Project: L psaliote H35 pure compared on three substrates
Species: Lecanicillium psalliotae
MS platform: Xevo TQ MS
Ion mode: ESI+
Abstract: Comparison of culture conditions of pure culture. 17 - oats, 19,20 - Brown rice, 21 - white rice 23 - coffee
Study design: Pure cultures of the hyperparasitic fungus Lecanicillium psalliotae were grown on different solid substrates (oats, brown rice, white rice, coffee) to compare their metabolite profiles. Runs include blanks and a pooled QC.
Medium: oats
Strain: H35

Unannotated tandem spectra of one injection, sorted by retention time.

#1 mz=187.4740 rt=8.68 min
mz|Relative
167.9803|32
167.0107|18
164.9864|14
149.9657|100
148.9755|14
146.9756|11
145.9900|13
145.9770|80
139.9845|43
138.9834|11
126.9611|9
122.9618|16
121.9717|39
113.9699|24
113.9609|51
112.9563|14
111.9668|5
111.9457|25
108.9460|45
108.9373|33
107.9650|87
107.9503|19
106.9086|11
105.9732|24
105.9567|6
104.9565|68
102.9523|27
98.9592|19
96.9652|18
82.9361|10
80.9476|12
79.9567|17
66.9412|12
63.9309|5
62.9423|12

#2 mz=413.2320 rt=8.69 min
mz|Relative
375.2078|14
372.9490|16
372.9294|14
372.8107|15
371.8022|21
370.9932|15
368.9123|16
357.0208|14
335.1682|100
334.8345|65
334.0142|20
332.0045|21
331.9661|16
330.9199|16
330.7800|14
329.9451|31
329.1772|34
326.9798|21
325.9608|16
318.7838|30
316.8061|26
314.2968|16
311.2944|22
301.1403|30
299.9257|15
298.9639|23
297.7832|18
286.2739|16
284.9545|23
271.8017|14
267.7995|16
246.8707|15
246.8576|19
206.0386|16
205.0192|15
172.8591|14

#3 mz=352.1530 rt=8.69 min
mz|Relative
337.1053|13
334.0974|17
332.8562|18
314.7931|16
313.0717|18
312.3237|20
311.0460|13
310.1566|30
305.0967|15
295.8479|16
272.8820|34
270.8832|22
270.8193|42
269.0802|100
266.9984|14
265.0459|17
254.8676|81
254.8123|34
252.8724|25
242.8294|81
242.8103|26
240.8778|20
233.8424|51
228.8922|31
228.0730|15
225.0225|13
221.8505|22
215.8871|13
213.8641|27
210.8783|52
207.8649|15
200.8635|17
186.8957|15
185.9022|15
164.8749|30
156.9918|14

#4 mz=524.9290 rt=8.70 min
mz|Relative
484.1345|14
484.1108|19
483.1110|100
467.4209|7
461.0860|10
445.8130|19
445.7935|12
444.0881|14
443.0770|36
443.0522|15
437.7150|9
436.7285|7
432.5042|9
424.2371|11
423.1944|7
409.3077|8
405.7753|7
386.6889|6
382.0396|6
379.9234|13
373.7827|8
360.3210|9
349.7377|12
348.7409|9
346.7138|6
337.1837|40
326.8000|6
319.7910|8
318.7985|20
318.7804|9
303.7474|8
290.8020|10
274.7843|18
272.8588|7
253.0465|7
203.8689|7

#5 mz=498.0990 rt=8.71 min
mz|Relative
456.1007|52
452.0792|33
445.7904|40
439.7432|32
436.0920|42
434.0872|65
415.0529|69
414.7596|38
414.7240|35
411.7693|39
402.4005|35
400.7946|57
398.7965|43
379.0391|65
375.7945|67
374.7141|42
369.7531|37
360.2532|36
355.8644|99
354.0067|36
349.2189|55
340.9892|53
338.2876|35
337.9893|82
334.2786|64
334.1583|100
328.9817|37
322.9674|36
318.7918|51
316.8001|71
314.8040|35
283.1351|34
246.8607|71
242.8041|37
220.8634|41
208.0699|40

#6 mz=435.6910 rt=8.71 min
mz|Relative
428.7424|8
418.7183|8
417.0385|8
398.8462|9
398.2962|26
397.2921|92
395.3083|8
394.2980|23
393.2975|39
359.7774|9
356.1864|9
353.8832|13
353.7614|14
353.1759|28
350.2555|9
350.1250|7
335.0296|11
334.0200|28
332.0188|12
332.0013|14
322.2678|8
318.7987|19
313.1660|12
312.1689|64
311.1643|100
310.1602|10
309.1437|23
308.7664|8
296.8553|7
285.1677|40
281.9295|14
217.0520|12
201.8650|15
184.0183|12
170.0028|10
141.9729|8

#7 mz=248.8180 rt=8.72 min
mz|Relative
219.0436|12
213.8704|9
212.9763|11
210.9852|15
209.0134|13
208.9195|22
208.0011|11
207.9540|7
206.9152|100
205.0168|19
202.0727|10
201.0474|38
200.8546|19
197.0367|8
193.9802|7
192.9910|12
192.9782|42
190.9308|12
189.9017|8
189.8652|16
188.9049|98
188.0243|17
181.1028|18
178.9253|8
173.9996|8
167.9177|10
167.0132|19
166.9820|24
165.0397|10
160.9913|16
155.9226|8
149.0947|8
144.9160|9
109.9708|8
97.9738|19
72.9347|9

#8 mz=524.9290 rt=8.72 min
mz|Relative
513.9321|12
501.1292|24
484.1128|37
483.1143|100
483.0606|10
464.1399|16
451.7194|10
447.7832|10
446.8027|12
444.0796|27
443.1050|22
443.0798|24
431.2652|18
427.1891|13
427.0153|12
425.1450|10
412.0717|12
410.1113|10
398.7430|11
393.2258|11
392.7482|10
390.7326|10
388.2198|12
375.0287|13
360.7220|11
359.7798|12
349.7399|16
346.7116|12
339.2115|13
337.1812|48
335.1740|23
322.8369|10
318.7878|15
317.2546|12
274.8109|11
273.7997|24

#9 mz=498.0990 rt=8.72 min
mz|Relative
452.0981|64
450.7175|19
436.0974|28
434.0764|100
427.2791|20
417.1736|19
417.1141|21
414.0825|24
412.0905|20
411.0364|28
400.8033|40
392.2285|39
377.7965|28
377.7325|27
376.9736|28
376.7376|51
375.7823|47
372.7621|20
369.2246|90
356.9378|23
342.7714|23
341.8868|44
341.0493|35
340.9238|22
338.9901|20
337.9876|25
334.7801|37
322.3543|21
318.7981|33
304.7463|20
300.9097|70
290.7945|21
269.2845|21
246.8669|37
176.9613|46
118.0875|21

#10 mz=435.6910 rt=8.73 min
mz|Relative
398.2957|43
397.2906|93
396.0142|9
395.3088|18
394.3022|29
393.2997|21
388.8412|10
356.1757|12
354.1734|13
353.7635|24
353.1797|35
335.1744|8
334.0333|12
334.0142|14
333.7887|7
332.0049|8
330.7896|9
318.7915|34
312.1699|46
311.1673|100
309.1596|11
309.1443|21
286.1703|11
285.1712|10
285.1548|12
274.8054|10
269.3226|9
266.7959|7
246.8556|9
229.8660|7
217.0486|11
201.8613|9
173.0435|16
172.8660|8
170.0065|16
155.0308|8

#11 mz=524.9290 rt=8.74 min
mz|Relative
484.1065|62
483.2813|22
483.1460|31
483.1204|84
483.0962|100
453.7931|23
447.7712|23
447.6968|34
445.7946|39
443.0914|53
443.0714|50
439.8790|23
428.7477|24
405.7402|25
397.7729|25
391.0603|22
389.7899|22
388.7245|31
383.7324|23
379.7984|24
372.7939|23
363.7402|23
354.7277|24
351.7325|37
345.7212|24
337.1805|65
336.1644|27
335.1600|38
330.7948|22
318.7950|90
306.0049|21
290.7991|25
274.8018|26
259.9316|25
253.0590|34
218.0170|33

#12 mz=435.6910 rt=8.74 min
mz|Relative
398.2847|10
397.2924|100
396.2977|6
396.0185|9
394.3015|16
393.2939|13
378.0056|25
375.9803|7
356.1873|6
353.1745|11
348.7822|6
340.9598|6
334.0170|23
332.8096|10
330.7859|8
325.3146|7
318.7956|26
313.1707|8
312.7614|6
312.1620|35
311.1663|69
310.1722|17
309.1512|12
304.8241|7
299.2550|6
285.1700|39
280.1130|6
274.8841|10
274.8065|15
201.8639|12
173.0442|12
170.0042|17
155.0304|7
141.9623|6
123.9998|6
81.0658|6

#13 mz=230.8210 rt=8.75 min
mz|Relative
229.2444|15
216.0893|16
213.1592|13
206.0421|58
201.0400|15
199.9281|29
193.9984|14
193.9305|100
193.0770|13
192.9745|12
192.1610|33
191.9397|22
189.0306|42
188.0251|26
175.9301|17
171.8560|12
168.9369|12
168.0944|13
162.0136|16
161.9767|17
159.0036|21
154.1570|24
150.9285|20
148.9943|13
148.9805|20
148.9108|22
147.9220|15
132.9412|19
132.8992|33
131.9603|18
128.9622|32
123.9951|19
109.9435|20
108.9611|21
102.0392|15
97.9668|17

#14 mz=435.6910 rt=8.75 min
mz|Relative
398.2983|12
397.2960|100
396.2835|12
394.3027|14
393.3008|20
393.2807|19
393.1844|10
379.1876|15
353.7616|16
353.1704|15
344.3580|8
336.1755|8
334.0235|30
333.0102|10
332.0101|21
330.7932|32
318.7877|28
314.8079|8
313.1704|10
312.1686|30
311.1683|89
310.1590|15
309.7704|8
309.1552|16
293.8055|12
290.7917|10
285.1580|16
274.7959|14
264.7759|9
264.1590|8
248.8619|10
201.8640|17
199.0410|12
182.0265|7
173.0352|10
170.0039|21

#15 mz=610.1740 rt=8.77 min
mz|Relative
572.0290|8
552.7362|4
545.6653|5
545.1896|10
531.1561|6
515.9953|7
509.6623|5
487.2612|5
481.6527|4
470.7298|6
469.1693|4
453.8366|6
448.6526|4
424.9372|6
416.0388|12
415.0449|5
404.1755|8
400.9766|9
389.7080|7
357.0709|35
356.0642|22
355.0682|100
335.1657|6
318.7919|10
299.2625|6
282.0517|7
281.0465|21
267.0041|7
266.9900|7
244.0792|5
223.0936|5
222.0814|11
221.0808|33
179.1503|5
114.9423|5
73.0466|8

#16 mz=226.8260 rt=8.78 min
mz|Relative
210.9908|6
206.0491|6
202.0511|11
201.0457|100
200.1630|5
197.0368|7
197.0223|9
194.0267|4
192.9834|9
189.8610|9
188.0323|13
188.0196|16
187.8837|5
185.0216|14
184.9832|5
176.0148|14
175.9570|7
167.0100|11
150.9828|11
148.9149|5
147.9189|10
143.9323|5
141.9580|14
141.0018|5
133.9606|14
132.9719|18
117.9324|6
116.0612|4
113.9611|5
108.9689|10
101.9418|7
99.9827|6
99.9696|21
98.9613|17
97.9684|18
88.9526|6

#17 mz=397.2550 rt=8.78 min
mz|Relative
358.9467|19
356.9834|15
356.1389|13
351.1663|12
347.1217|19
342.0256|17
337.8472|14
318.7871|100
317.7852|27
316.9370|12
316.9058|49
316.8048|22
316.7842|19
309.1534|14
294.8477|16
291.7944|13
289.7962|19
288.8090|22
283.9376|12
274.8029|71
272.8233|18
272.7860|23
266.8155|16
264.8333|20
262.7986|13
261.8818|11
258.3089|11
256.7952|12
254.3098|12
243.7830|18
228.7974|37
218.8677|37
211.7941|21
206.9476|13
202.8166|13
172.8628|18

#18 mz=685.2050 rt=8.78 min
mz|Relative
557.0571|3
508.4073|4
491.0486|5
490.0478|5
489.0595|11
475.9965|3
431.0859|24
430.0867|38
429.0879|55
402.9777|4
400.9870|15
357.0776|8
357.0619|11
356.1052|3
356.0701|34
355.0728|82
344.0078|3
343.0237|13
343.0090|33
342.0213|52
341.0176|100
324.9855|4
295.1039|6
285.0168|4
282.0529|8
281.0521|25
267.9978|7
267.0001|15
225.0565|4
223.0766|4
221.0822|37
208.0316|4
207.0334|24
149.0481|8
148.0672|5
73.0455|7

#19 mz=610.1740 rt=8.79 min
mz|Relative
601.2373|4
595.1243|5
529.0359|4
519.7062|4
517.8414|4
502.1366|4
494.3512|7
489.0923|5
488.8791|4
475.2796|3
461.7039|4
453.9931|5
452.6888|4
444.6989|3
418.0291|7
417.0326|4
416.0389|5
415.0331|4
401.9903|4
363.8015|4
357.0675|18
356.0706|21
355.0686|100
340.0300|4
326.9601|4
282.0508|9
281.0531|22
267.9899|5
266.9982|8
222.0820|9
221.0888|17
221.0745|10
151.0292|4
147.0749|3
88.0366|6
73.0448|8

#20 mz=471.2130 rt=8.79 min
mz|Relative
448.9560|30
434.1316|36
434.0840|38
433.7714|30
431.3602|30
416.7259|27
413.0211|34
408.0899|50
393.7305|38
391.4803|27
384.0572|61
382.4199|44
374.7511|36
373.8855|27
372.3058|27
369.9963|47
363.2335|42
353.4196|46
352.2069|31
348.7347|45
344.8030|39
341.8507|28
330.3088|32
327.7976|48
324.2823|34
318.7905|100
317.7972|27
316.7976|41
316.2321|36
314.8335|27
314.7943|28
301.7379|36
299.7882|42
246.9889|53
246.7958|27
218.8734|27

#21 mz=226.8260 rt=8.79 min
mz|Relative
217.9571|8
209.0316|6
203.0439|7
202.0492|32
201.0477|100
197.0267|11
194.9884|9
193.9948|7
192.9784|26
192.9232|7
188.0254|72
187.9528|7
186.9403|8
186.1029|18
183.0354|7
174.0011|32
167.0102|57
166.9588|7
158.0020|26
146.9738|8
146.8900|10
145.9905|7
145.9564|8
145.9359|13
143.0052|7
142.9621|18
140.9897|6
132.9744|27
113.9622|30
101.9645|7
99.9835|7
99.9707|28
99.9634|7
97.9693|18
96.9614|15
70.9409|13

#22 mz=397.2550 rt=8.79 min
mz|Relative
373.2065|15
358.1544|13
356.9600|13
355.9482|21
344.9888|24
341.0252|22
336.0295|13
319.8136|16
319.1778|21
318.7942|100
316.9441|12
316.9052|54
316.7971|53
314.9217|25
314.8849|18
311.1245|16
300.8197|24
300.3253|16
289.7981|16
287.0378|17
274.7950|44
272.9062|14
272.7921|22
271.8244|16
253.1862|13
252.8033|16
246.8099|25
240.0800|13
233.8770|17
227.8839|13
218.8662|34
215.0712|12
200.9820|19
191.0144|12
156.9975|13
123.1130|13

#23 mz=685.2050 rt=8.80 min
mz|Relative
577.1759|3
565.9448|3
508.1246|3
431.1009|4
431.0829|17
430.3626|7
430.0868|38
429.0902|55
415.0346|3
402.9874|4
402.9669|4
400.9857|10
359.0283|6
357.0674|10
356.0686|19
355.0687|56
344.0156|7
343.0149|31
342.0169|24
341.0179|100
336.1659|3
283.0600|3
283.0434|5
282.0531|6
281.0502|11
274.7927|3
267.9966|6
266.9966|11
225.0423|7
223.0776|6
222.0910|4
221.0835|22
208.0310|4
207.0320|16
147.0641|6
73.0474|3

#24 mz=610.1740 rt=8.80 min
mz|Relative
570.2025|10
550.6301|7
545.7591|11
524.8802|10
522.7883|7
521.9019|9
518.0630|9
504.6723|8
496.1991|11
487.1821|8
478.7014|7
471.7172|8
467.7165|12
464.7015|9
463.6964|19
457.7705|11
454.4268|8
453.2946|8
451.7483|8
451.3520|13
450.1804|8
419.6669|9
415.0420|18
400.9839|11
357.0536|18
356.0780|42
356.0646|10
355.0672|100
340.0473|9
326.9709|12
322.0767|9
301.0721|9
281.0489|98
266.9995|26
221.0852|45
73.0451|16

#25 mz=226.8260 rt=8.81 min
mz|Relative
210.9933|18
210.0229|27
209.1337|18
208.9393|20
207.8796|19
201.0476|96
192.9798|23
188.2236|26
188.0275|82
188.0148|44
186.8988|21
185.8894|17
185.0214|44
183.0362|23
177.9367|27
176.0162|50
174.0027|90
173.8746|18
171.0317|20
167.0099|92
158.0080|43
148.0013|20
145.9266|75
143.9533|30
142.9883|24
142.9617|23
136.9951|30
132.9733|50
113.9648|53
100.9911|24
99.9709|49
97.9684|100
96.9654|33
68.9462|24

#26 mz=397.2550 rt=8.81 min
mz|Relative
378.7248|16
359.1266|40
358.9473|31
358.1241|14
355.0018|22
342.9060|19
341.0139|18
319.1927|15
318.7865|100
317.7896|24
316.9186|16
313.8868|16
311.1751|17
310.8335|18
308.3166|16
300.7968|15
290.8033|42
289.8041|15
289.7821|38
282.8598|18
281.8003|16
274.7991|23
273.0111|19
272.8141|18
272.7868|16
261.9220|20
259.2912|15
257.2369|14
255.8996|17
242.9126|15
238.8068|18
218.8674|33
216.8792|18
214.7955|15
202.9863|14
201.8677|14

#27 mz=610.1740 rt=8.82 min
mz|Relative
596.1977|9
585.5408|6
540.1013|5
518.4880|6
510.1419|6
497.1061|8
486.7090|6
480.6548|12
455.8653|6
451.1633|8
432.3448|8
427.0010|7
424.7135|5
421.7745|6
415.0338|12
414.2088|8
363.7375|7
361.1848|8
357.0633|19
357.0298|6
356.0632|12
355.0700|100
316.7903|6
315.9590|6
314.7819|6
309.1496|9
281.0504|22
281.0315|8
274.7995|12
268.9992|6
266.9983|12
221.0869|15
221.0700|6
210.9467|10
149.0432|6
77.0399|9

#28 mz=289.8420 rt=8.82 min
mz|Relative
270.9748|55
269.0417|20
267.9952|21
251.0701|32
251.0290|38
250.9697|21
250.0196|62
249.0564|25
248.0323|25
223.0877|22
220.0195|24
218.0248|20
213.8732|87
213.8624|100
211.0409|22
211.0241|28
209.0266|49
208.9147|20
207.9889|23
206.9188|50
205.0114|20
204.9500|27
192.9161|22
191.9255|22
188.9001|26
186.0391|22
185.9552|23
184.8666|26
173.8705|28
172.8593|26
169.8706|21
166.8898|22
164.8726|22
164.0307|29
162.8717|20
149.0931|20

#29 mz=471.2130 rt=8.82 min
mz|Relative
453.0861|72
435.1031|61
423.0863|46
421.8047|50
389.0343|62
388.7757|46
387.7755|65
387.0152|47
384.0473|57
371.7762|100
366.0455|89
357.8769|49
351.7523|56
351.2513|51
349.8747|59
348.7703|45
347.0194|43
343.8342|57
340.2550|50
333.2609|70
332.7509|60
328.9789|44
326.7946|57
322.9782|49
319.7785|51
319.2686|46
318.7892|77
317.7679|62
314.9713|51
281.7867|66
246.9903|64
246.8584|50
158.9315|45
140.9946|70
98.9831|51
97.9715|49

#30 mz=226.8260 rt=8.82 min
mz|Relative
208.9889|10
208.8920|14
202.0530|12
202.0381|15
201.0558|49
201.0427|100
197.0303|51
192.9828|11
189.8656|14
188.0232|90
187.0229|26
186.0286|17
185.0162|21
184.0218|29
176.1850|12
176.0171|10
174.0073|24
173.0525|11
168.8926|11
158.9722|20
157.1387|14
151.8672|19
150.9829|12
145.9305|17
144.9982|16
143.9601|43
141.9620|21
133.9750|23
132.9781|29
113.9663|16
101.9631|26
99.9696|52
98.9603|27
97.9713|26
72.9386|10

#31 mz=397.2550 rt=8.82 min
mz|Relative
388.3689|19
359.0864|23
356.9754|40
355.9295|19
341.0155|21
333.0127|25
318.7915|100
318.1900|21
317.7929|21
316.9001|56
314.8044|41
308.1521|19
305.3149|19
303.9635|32
299.2949|22
298.8161|18
297.3102|22
295.8130|22
290.7995|34
289.9738|20
287.7871|21
274.8102|65
272.9066|18
272.8073|35
270.8098|31
268.8070|35
262.8325|25
246.8767|31
246.8085|21
234.9393|20
230.8561|19
218.8638|40
216.8513|24
203.8739|24
188.8733|33
141.0008|38

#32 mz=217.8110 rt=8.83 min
mz|Relative
201.0441|100
179.1014|12
176.0117|15
159.0154|11
142.8993|11
141.0123|19
135.9789|11
135.0274|10
134.0410|15
107.1086|12
96.9605|19
95.9755|25
89.1013|12
78.1045|10
76.0486|14
62.0355|12
55.9269|10
49.9620|13

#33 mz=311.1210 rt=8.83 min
mz|Relative
297.7951|22
273.0345|19
271.8721|23
271.2654|29
254.8899|83
250.9003|22
245.8593|21
242.9471|23
230.8882|67
229.8649|76
229.0473|20
229.0114|21
226.8644|25
225.8612|22
219.8722|35
214.8663|36
213.8857|37
213.8657|100
212.8740|22
211.8667|26
209.8707|21
207.0063|25
203.8743|24
201.8663|28
200.8719|37
198.9032|19
186.8987|70
184.8616|20
181.8787|23
172.8588|21
156.8906|32
153.8842|24
141.9595|27
137.9625|88
123.0436|21
97.9678|31

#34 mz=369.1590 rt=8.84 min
mz|Relative
364.9097|9
355.0721|100
355.0511|28
332.1480|14
331.1805|8
330.9072|11
329.9315|9
328.9582|11
328.1472|8
326.9727|15
326.9543|11
293.0165|8
286.9353|7
281.1198|8
280.9686|7
280.8318|8
275.3393|16
270.8284|15
268.9959|8
268.0042|7
267.9913|7
267.8994|7
267.0109|21
266.9960|42
263.9112|8
251.9710|7
237.9189|8
236.1152|7
232.8457|7
227.0080|13
226.8687|10
221.9227|8
218.8693|24
177.1608|13
141.9534|10
73.0489|7

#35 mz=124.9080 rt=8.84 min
mz|Relative
85.0500|100

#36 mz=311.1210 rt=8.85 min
mz|Relative
274.0539|18
273.0010|24
272.8810|15
272.2586|21
271.9914|18
271.2686|25
269.0829|25
254.9045|52
241.8792|19
234.9168|18
233.9688|14
231.8671|29
230.8949|35
230.8801|36
229.8620|23
229.8276|16
229.0145|15
229.0030|27
228.0881|14
227.8845|23
227.0384|18
227.0038|23
226.0774|15
214.8651|14
213.8652|100
212.8862|15
209.8713|26
201.8686|18
200.8551|14
186.8662|14
180.0909|14
172.8693|13
156.8896|51
155.0032|13
141.9568|22
138.9745|17

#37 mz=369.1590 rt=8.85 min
mz|Relative
355.0670|100
353.1189|9
332.1582|11
331.7940|7
331.1361|8
330.9144|13
330.1579|8
327.8026|12
327.0721|7
327.0200|9
326.9776|12
326.9644|11
311.8468|7
290.8771|8
290.8267|7
288.0789|8
285.0023|7
281.8553|7
274.9956|8
274.8030|7
266.9941|32
260.8227|14
259.8555|9
259.8350|6
255.8156|10
244.9118|7
242.8335|11
236.8664|8
236.0789|7
231.8211|14
218.8649|26
217.8487|7
199.8637|8
175.0107|7
172.8656|8
149.0243|9

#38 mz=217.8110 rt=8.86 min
mz|Relative
202.0464|12
201.0475|100
190.9654|16
183.9245|11
178.0129|22
177.9983|14
177.1573|21
175.9971|11
175.9520|12
175.1595|12
174.0254|19
169.0588|11
168.8643|10
163.0667|11
159.0230|39
158.0656|10
156.9750|11
155.0787|17
151.0054|22
147.9693|17
142.9092|11
142.0685|14
141.0112|70
139.9621|21
138.9911|14
136.9911|12
135.9884|11
118.0899|14
109.0982|19
95.9676|11
85.9401|34
83.9539|15
77.0362|16

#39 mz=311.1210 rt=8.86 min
mz|Relative
298.7884|11
292.0616|29
274.0394|26
273.0095|37
272.0458|18
271.0723|35
270.8776|11
269.0868|80
246.8650|18
243.8774|17
232.8863|11
231.8633|18
230.8912|32
229.8560|23
229.0148|18
226.8846|21
221.8945|22
217.8623|11
214.8669|13
213.8636|100
211.9131|12
211.8715|16
209.8689|13
202.8970|15
198.8751|11
186.8938|12
184.8659|25
179.8901|22
169.8815|21
169.1013|21
156.8835|18
143.9957|16
139.9938|11
137.9651|15
113.9711|13
109.0999|17

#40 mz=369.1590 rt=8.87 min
mz|Relative
356.0685|18
355.0697|100
331.1784|17
330.9154|9
330.8963|11
330.0359|12
328.9572|14
328.9155|13
327.9603|9
326.9529|13
313.1941|8
291.8470|14
284.9137|11
281.8945|9
280.8536|9
278.2888|8
276.8320|9
270.8316|12
267.9977|8
267.8834|8
267.8588|9
266.9985|65
266.9020|16
264.8345|16
259.8349|9
241.8509|16
240.9193|9
225.8835|10
218.8672|56
216.8715|14
201.8613|18
197.8320|9
172.8620|37
170.0194|9
150.0400|23
73.0437|11
